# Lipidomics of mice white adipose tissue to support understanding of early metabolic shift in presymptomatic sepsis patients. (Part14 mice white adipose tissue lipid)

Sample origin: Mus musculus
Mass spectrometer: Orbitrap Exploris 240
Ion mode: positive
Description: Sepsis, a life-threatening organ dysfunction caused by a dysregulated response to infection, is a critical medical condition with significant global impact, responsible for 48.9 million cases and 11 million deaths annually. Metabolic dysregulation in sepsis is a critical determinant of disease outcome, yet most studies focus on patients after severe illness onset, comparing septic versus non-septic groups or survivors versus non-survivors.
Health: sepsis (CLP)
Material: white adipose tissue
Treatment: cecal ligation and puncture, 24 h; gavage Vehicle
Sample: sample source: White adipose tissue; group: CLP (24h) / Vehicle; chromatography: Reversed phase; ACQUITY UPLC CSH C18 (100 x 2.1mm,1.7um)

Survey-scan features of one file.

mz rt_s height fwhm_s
794.606 587 8.6e6 10
1397.058 587 6.7e5 4
1346.097 587 5.0e5 3
311.258 587 4.9e5 9
726.542 587 3.7e6 10
1370.094 587 2.9e6 7
632.524 587 1.4e6 14
1105.167 587 1.1e6 8
1348.113 587 7.7e5 5
969.572 587 6.9e5 15
868.652 587 6.5e5 6
628.193 587 5.4e5 3
203.086 588 2.1e6 11
768.554 588 1.6e6 9
1261.877 588 7.7e5 8
424.778 589 2.1e6 12
927.270 589 7.1e5 13
584.516 589 6.2e5 7
829.577 589 2.4e6 8
727.546 589 2.0e6 10
203.081 589 1.1e6 10
1260.879 589 1.1e6 10
812.527 589 9.9e5 6
1104.171 589 9.6e5 9
1276.853 589 6.4e5 8
895.559 590 1.1e6 12
1215.389 590 9.3e5 4
202.647 590 9.0e5 10
202.904 590 8.8e5 10
851.560 590 8.1e5 12
884.690 590 7.8e5 12
202.898 590 6.3e5 4
864.071 591 8.0e5 7
848.556 591 9.1e6 12
821.590 591 2.4e6 8
202.653 591 1.7e6 10
1226.388 591 1.5e6 8
830.580 591 1.4e6 8
833.087 591 1.4e6 9
1260.371 591 8.2e5 10
227.451 591 6.6e5 10
1234.375 592 8.8e5 10
1237.881 592 8.6e5 6
869.652 592 8.4e5 14
1214.886 592 8.4e5 8
202.775 592 4.8e5 7
810.443 593 1.7e6 11
770.605 593 9.4e5 12
1299.345 593 6.7e5 5
879.154 593 5.4e5 8
808.583 593 4.4e6 14
850.565 593 1.7e6 12
795.565 593 1.5e6 8
814.534 593 1.1e6 12
970.575 593 6.8e5 7
894.557 594 1.9e6 13
883.688 594 1.0e6 13
790.609 594 8.2e5 9
817.575 594 7.9e5 5
839.217 594 7.2e5 5
758.624 594 4.9e5 7
834.219 594 7.0e6 9
824.555 595 1.3e6 13
900.571 595 1.2e6 13
890.279 595 8.5e5 8
783.573 595 6.5e5 6
838.220 596 1.4e6 8
966.560 596 6.2e5 5
922.216 597 1.9e6 7
1397.058 597 1.0e6 5
915.118 597 4.5e5 5
951.253 598 9.1e5 8
936.232 598 7.7e5 7
858.600 598 6.3e5 7
658.540 598 9.2e5 8
950.246 598 7.8e5 6
634.539 598 6.8e5 8
758.571 598 5.6e5 7
1046.204 599 8.5e5 11
221.111 599 5.2e5 4
1044.202 600 8.6e5 11
663.495 600 6.0e5 7
809.656 600 4.4e5 10
850.250 600 4.3e5 13
610.541 601 5.3e6 9
1151.940 601 4.1e6 7
624.557 601 3.2e6 9
565.482 601 8.8e5 9
285.242 602 1.4e6 9
547.472 602 2.2e6 9
337.274 602 1.2e6 9
638.572 603 5.9e5 9
649.436 603 4.5e5 10
1002.247 609 5.1e5 9
1013.265 610 8.2e5 10
1012.268 610 6.8e5 13
1004.247 610 4.5e5 10
750.543 610 3.5e6 15
722.529 610 6.3e5 12
733.621 611 1.1e6 11
769.556 611 5.9e5 13
1003.531 612 4.5e5 5
1003.250 612 4.4e5 10
795.607 612 6.3e5 12
876.569 613 1.3e6 12
586.521 613 1.0e6 12
971.561 613 4.4e5 4
988.237 614 1.3e6 12
1199.876 614 8.2e5 7
839.569 614 7.6e5 8
648.522 614 5.1e5 8
906.547 614 5.0e5 12
702.214 614 4.8e5 19
846.655 614 4.4e5 8
824.556 614 9.3e6 10
818.606 614 6.0e6 10
984.235 614 4.4e6 10
564.535 614 1.8e6 12
1191.388 614 1.6e6 6
794.606 614 1.4e6 10
726.541 614 1.2e6 11
945.578 614 1.1e6 9
748.586 614 7.9e5 11
1263.353 614 7.7e5 7
1201.378 614 7.1e5 7
843.587 614 6.3e5 9
1013.563 614 6.3e5 11
1041.297 614 4.6e5 9
1224.374 615 1.1e6 5
1198.374 615 1.0e6 8
859.692 615 9.8e5 12
1190.389 615 9.8e5 7
1014.264 615 9.4e5 3
1191.887 615 9.3e5 8
942.559 615 9.2e5 7
1232.364 615 6.6e5 7
970.557 615 6.5e5 9
789.658 615 4.6e5 5
1236.839 615 4.3e5 5
987.236 615 2.7e6 11
797.591 615 2.4e6 7
805.576 615 2.1e6 8
870.552 615 2.0e6 12
412.778 615 1.6e6 9
809.084 615 1.5e6 9
203.086 615 1.5e6 14
1240.351 615 8.0e5 3
938.539 616 7.3e5 14
843.086 616 7.0e5 7
1201.880 617 8.7e5 8
893.558 617 7.1e5 10
791.616 617 5.6e5 10
546.525 618 1.1e6 11
845.652 618 8.5e5 11
758.571 618 4.4e5 9
1399.074 619 5.1e6 5
844.652 619 6.8e5 13
1101.821 619 4.9e5 5
854.578 619 4.7e5 7
776.558 619 4.6e5 12
663.496 621 4.8e6 9
1253.988 621 7.5e5 7
700.587 621 6.4e5 9
679.471 621 2.9e6 9
583.513 621 6.1e5 6
641.515 621 5.3e5 7
718.538 622 8.5e6 11
1044.203 622 4.2e6 11
634.540 622 1.8e6 8
743.437 622 5.1e5 12
728.230 622 4.5e5 7
1072.232 622 4.5e5 9
591.498 623 7.7e6 8
337.274 623 4.9e6 7
311.258 623 3.5e6 8
686.572 623 1.8e6 8
675.451 623 1.2e6 11
1100.267 623 1.2e6 9
622.540 623 8.0e5 9
587.464 623 5.0e5 12
1219.944 623 4.8e5 8
809.656 623 4.5e5 12
652.531 623 9.9e5 8
815.624 623 4.5e5 9
650.572 625 8.0e6 10
664.587 625 2.1e6 8
676.454 625 5.5e5 9
612.536 625 4.8e5 7
1206.982 625 1.3e6 9
924.269 626 4.9e5 14
802.285 627 4.8e5 5
1161.233 627 4.8e5 8
1104.171 629 5.4e5 10
1105.171 629 7.5e5 9
1162.232 629 4.6e5 9
926.256 630 5.0e5 22
891.284 630 4.9e5 7
862.251 631 4.4e6 7
855.149 631 7.1e5 10
857.147 631 5.5e5 9
